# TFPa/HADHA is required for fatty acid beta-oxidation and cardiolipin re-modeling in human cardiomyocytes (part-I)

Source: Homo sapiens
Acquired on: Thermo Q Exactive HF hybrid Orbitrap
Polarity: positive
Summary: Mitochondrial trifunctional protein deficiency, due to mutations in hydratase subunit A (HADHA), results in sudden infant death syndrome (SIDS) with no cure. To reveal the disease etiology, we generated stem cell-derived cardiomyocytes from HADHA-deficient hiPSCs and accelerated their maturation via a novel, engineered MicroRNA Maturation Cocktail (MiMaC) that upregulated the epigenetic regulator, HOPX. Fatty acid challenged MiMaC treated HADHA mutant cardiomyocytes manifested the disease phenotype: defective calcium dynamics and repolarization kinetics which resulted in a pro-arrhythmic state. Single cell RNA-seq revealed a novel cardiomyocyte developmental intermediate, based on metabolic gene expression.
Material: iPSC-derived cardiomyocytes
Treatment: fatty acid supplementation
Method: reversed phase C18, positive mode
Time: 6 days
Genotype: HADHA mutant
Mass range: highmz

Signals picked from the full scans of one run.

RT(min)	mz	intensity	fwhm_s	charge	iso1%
7.46	1293.1665	2.3e5	2	1	89
7.47	1267.1499	3.5e4	2	1	91
7.49	1296.2492	5.3e4	3	1	78
7.52	1266.2058	1.6e5	3	1	95
7.52	1294.3667	1.6e5	3	1	114
7.94	1368.3881	9.3e4	4	1	129
8.01	1234.3655	3.7e4	3	-	-
8.02	1235.3663	4.2e4	3	1	102
8.14	1325.2790	3.4e4	3	-	-
8.15	1322.2691	2.3e5	3	1	94
8.33	1443.4079	9.7e4	3	1	122
8.33	1442.4070	6.7e4	3	-	-
8.70	1517.4274	7.0e4	4	1	113
8.70	1516.4263	4.3e4	4	-	-
8.77	1441.9140	2.4e5	3	1	92
8.77	1463.8995	2.3e5	6	1	82
8.77	1521.8557	8.7e4	5	1	90
8.77	1465.9986	6.0e4	10	-	-
8.77	1579.8141	4.1e4	3	1	93
8.78	1543.9617	8.3e4	5	1	84
8.78	1464.9947	7.7e4	10	-	-
8.78	1565.9474	6.0e4	1	1	101
8.78	1624.9057	3.8e4	4	-	-
8.79	1519.9538	7.4e4	2	1	34
8.80	1477.4068	1.3e5	4	2	102
8.80	1689.7991	4.0e4	4	-	-
8.80	1726.7464	3.8e4	3	-	-
8.80	1655.8415	3.5e4	2	-	-
8.80	1521.9762	2.0e5	6	1	90
8.80	1539.9287	1.8e5	5	-	-
8.80	1467.4209	7.1e4	6	-	-
8.80	1598.8868	7.0e4	5	-	-
8.80	1617.8564	5.2e4	4	-	-
8.80	1649.8165	5.1e4	4	-	-
8.80	1675.8214	4.8e4	5	1	62
8.80	1587.3702	4.7e4	4	1	58
8.80	1636.8179	3.7e4	3	-	-
8.80	1518.4285	3.7e4	2	-	-
8.80	1602.8421	3.6e4	3	-	-
8.81	1455.4248	1.0e5	4	1	45
